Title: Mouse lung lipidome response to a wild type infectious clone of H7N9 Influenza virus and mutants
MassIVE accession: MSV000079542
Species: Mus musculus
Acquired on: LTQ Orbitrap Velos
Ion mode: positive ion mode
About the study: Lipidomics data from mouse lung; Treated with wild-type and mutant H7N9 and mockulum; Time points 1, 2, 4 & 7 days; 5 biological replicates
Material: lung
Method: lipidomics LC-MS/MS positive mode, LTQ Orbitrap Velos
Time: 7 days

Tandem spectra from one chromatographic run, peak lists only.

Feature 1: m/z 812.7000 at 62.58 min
productMz = { 184.032,185.069,605.718,627.641,628.598,632.769,650.583,671.081,671.728,715.824,726.481,752.814,753.709,754.760,767.539,770.364,794.725,795.737 };
i = { 999,31,18,786,29,157,19,15,34,17,16,29,260,25,20,18,842,218 };

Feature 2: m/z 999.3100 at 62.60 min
productMz = { 341.032,355.115,356.103,357.143,371.054,372.119,373.139,374.097,430.144,445.119,446.182,447.158,448.152,835.790,836.781,837.651,981.113,981.943 };
i = { 289,531,369,383,910,713,558,291,325,336,536,578,340,450,679,999,470,623 };

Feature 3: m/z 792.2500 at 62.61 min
productMz = { 115.127,120.966,125.000,184.073,185.077,186.077,187.080,203.765,224.767,323.349,363.714,454.365,574.298,668.606,742.174,742.681,768.762,776.418 };
i = { 23,26,58,999,255,165,19,21,24,17,23,19,23,21,17,19,18,19 };

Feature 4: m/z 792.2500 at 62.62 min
productMz = { 184.078,185.002,186.090,491.468,493.520,606.605,607.592,650.704,651.577,668.589,731.496,732.716,747.700,748.619,749.624,762.611,773.821,774.788 };
i = { 561,170,116,81,76,180,292,109,999,79,48,76,52,80,101,52,86,83 };

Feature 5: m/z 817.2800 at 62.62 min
productMz = { 184.014,185.006,186.000,187.058,632.627,675.753,757.613,758.631,773.537,774.704,796.431,798.700,799.695 };
i = { 999,304,161,18,22,11,38,27,15,20,17,209,49 };

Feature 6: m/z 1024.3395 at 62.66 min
productMz = { 281.092,282.126,355.100,370.981,372.211,428.051,430.224,445.133,447.502,684.745,750.659,809.691,836.866,964.574,966.298,990.103,1007.134,1007.962 };
i = { 428,340,650,807,422,398,447,703,364,433,328,418,419,347,357,320,999,493 };

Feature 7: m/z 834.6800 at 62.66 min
productMz = { 446.377,649.552,652.667,747.626,774.638,775.764,776.664,777.580,816.813 };
i = { 36,25,45,20,50,75,999,20,11 };

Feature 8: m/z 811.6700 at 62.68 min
productMz = { 184.055,184.851,627.669,628.666,670.720,750.716,751.684,752.609,753.582,793.731 };
i = { 182,10,47,40,77,72,999,590,19,37 };

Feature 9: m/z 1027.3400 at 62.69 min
productMz = { 357.079,371.168,402.325,430.215,446.184,601.428,721.870,723.454,835.741,895.749,909.923,929.837,967.891,980.936,991.972,997.301,1008.988,1009.837 };
i = { 188,177,999,302,228,214,222,176,493,404,229,203,581,201,265,243,880,485 };

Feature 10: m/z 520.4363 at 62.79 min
productMz = { 123.128,280.327,281.183,390.370,419.310,421.338,439.371,457.307,461.441,462.342,475.351,476.377,485.435,501.560,502.451,503.406,504.182,511.943 };
i = { 19,16,17,21,15,13,14,39,20,14,999,13,15,26,190,103,24,15 };

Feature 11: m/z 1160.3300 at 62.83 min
productMz = { 248.964,266.968,281.012,325.053,340.978,355.017,356.032,371.108,429.109,445.103,503.107,576.437,577.117,651.222,1095.168,1110.559,1111.288,1125.354 };
i = { 36,101,200,53,211,720,39,111,809,138,317,35,49,36,47,285,999,415 };

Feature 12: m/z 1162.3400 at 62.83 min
productMz = { 281.067,340.992,343.003,355.079,356.055,357.030,371.204,429.121,430.172,431.136,444.995,503.146,504.136,505.123,1097.067,1112.559,1113.297,1127.226 };
i = { 95,90,50,277,152,152,64,365,152,193,54,111,45,83,62,277,999,317 };

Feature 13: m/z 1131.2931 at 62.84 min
productMz = { 267.042,268.044,281.049,341.063,342.022,355.108,356.041,357.063,371.102,372.096,373.081,429.060,430.099,431.100,445.142,446.164,447.241,519.163 };
i = { 363,207,303,585,192,999,477,400,871,364,332,556,338,336,863,461,479,245 };

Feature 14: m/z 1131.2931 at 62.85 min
productMz = { 266.942,267.897,281.015,325.025,325.965,341.013,342.013,355.051,356.030,371.095,372.088,429.118,430.130,445.200,446.122,503.235,519.252,520.299 };
i = { 346,94,343,223,97,513,200,843,480,999,623,621,474,684,332,181,178,145 };

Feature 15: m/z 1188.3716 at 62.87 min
productMz = { 267.090,281.143,282.062,341.052,342.076,355.149,356.157,371.194,429.104,430.205,445.208,446.238,503.198,504.188,578.192,1111.459,1112.426,1126.345 };
i = { 73,243,163,295,88,628,366,187,999,511,83,90,413,185,82,97,468,422 };

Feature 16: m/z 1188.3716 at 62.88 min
productMz = { 250.958,266.971,280.986,324.979,340.983,355.053,355.695,371.125,415.147,429.100,445.087,503.069,503.721,519.152,577.198,1110.309,1111.299,1125.371 };
i = { 28,84,219,86,300,817,26,118,33,999,102,378,46,31,78,82,317,292 };

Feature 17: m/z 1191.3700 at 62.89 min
productMz = { 281.053,282.110,340.977,355.019,356.038,357.114,371.118,372.059,429.148,430.097,431.142,432.122,503.208,504.159,505.119,506.117,1114.147,1128.271 };
i = { 166,203,316,847,528,373,183,161,999,637,591,362,326,279,220,145,926,403 };

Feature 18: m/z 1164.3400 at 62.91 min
productMz = { 281.181,283.096,342.043,355.071,356.145,357.083,358.101,429.099,430.235,431.154,432.178,503.177,504.291,505.145,1113.879,1114.646,1115.257,1129.263 };
i = { 98,101,90,221,149,207,80,115,97,311,171,68,84,79,63,214,999,410 };

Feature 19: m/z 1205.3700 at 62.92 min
productMz = { 581.566,811.935 };
i = { 208,999 };

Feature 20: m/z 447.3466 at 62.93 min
productMz = { 85.113,99.107,141.086,149.014,167.047,287.131,289.177,307.182,308.003,429.451,430.196,431.111 };
i = { 186,171,773,70,13,14,999,320,14,15,10,98 };

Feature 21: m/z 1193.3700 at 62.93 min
productMz = { 281.108,341.314,342.031,343.042,355.036,356.057,357.133,371.154,429.200,430.141,431.149,432.132,433.063,505.174,1100.322,1115.663,1116.361,1130.414 };
i = { 263,211,196,391,583,246,733,238,397,615,999,436,375,351,243,423,830,378 };

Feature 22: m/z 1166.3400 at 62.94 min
productMz = { 188.155,239.145,303.296,351.751,489.165,499.694,593.023 };
i = { 877,999,892,873,924,878,953 };

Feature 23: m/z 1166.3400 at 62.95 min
productMz = { 343.040,355.116,356.123,357.109,358.079,359.173,429.101,430.180,431.165,432.073,433.232,505.163,507.200,508.102,1116.563,1117.338,1130.843,1131.463 };
i = { 145,151,137,276,145,153,168,132,313,203,171,72,70,70,331,999,111,423 };

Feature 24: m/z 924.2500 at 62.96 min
productMz = { 207.177,237.118,238.016,239.073,311.142,355.180,356.198,357.138,371.120,373.273,385.098,429.165,447.165,459.284,519.323,521.343,533.234,609.296 };
i = { 45,999,312,262,100,77,53,45,99,53,59,59,75,53,44,54,64,68 };

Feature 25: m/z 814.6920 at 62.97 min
productMz = { 184.033,184.987,186.080,756.766,757.628,797.999,798.739 };
i = { 999,182,44,13,15,34,122 };

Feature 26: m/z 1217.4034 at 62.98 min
productMz = { 453.281,498.500,504.125,581.380,624.203,757.186,759.045,776.766,836.848,891.033,1139.870,1153.960,1154.946,1158.830,1162.534,1181.458,1185.147,1201.884 };
i = { 329,538,280,200,363,447,697,541,657,912,353,999,186,985,238,572,478,525 };

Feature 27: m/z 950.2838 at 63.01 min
productMz = { 264.236,397.216,616.335,637.275,666.512,724.538,782.772,802.599,804.787,810.637,826.127,866.746,868.953,886.826,888.756,903.286,932.021,932.932 };
i = { 254,342,193,302,215,196,275,246,268,645,316,217,232,437,203,279,999,524 };

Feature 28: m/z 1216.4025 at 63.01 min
productMz = { 341.175,587.356,610.190,756.985,998.717,1087.823,1098.510,1117.962,1129.239,1135.894,1157.178,1158.670,1182.209,1199.457 };
i = { 204,484,351,277,231,245,513,258,172,462,999,332,300,408 };

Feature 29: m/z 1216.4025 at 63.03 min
productMz = { 280.987,531.518,573.346,586.391,597.367,720.775,809.821,837.263,921.209,972.132,1014.980,1157.446,1159.723,1170.381,1171.239,1186.442,1188.824,1198.663 };
i = { 188,467,421,483,481,170,475,740,198,407,408,628,439,183,191,231,185,999 };

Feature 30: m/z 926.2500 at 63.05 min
productMz = { 206.954,237.019,238.036,239.033,240.028,311.107,313.193,358.053,371.119,373.026,447.104,461.298,505.213,507.173,521.046,522.812,535.293,866.629 };
i = { 80,999,649,590,206,181,170,71,185,80,189,92,84,79,81,74,78,163 };
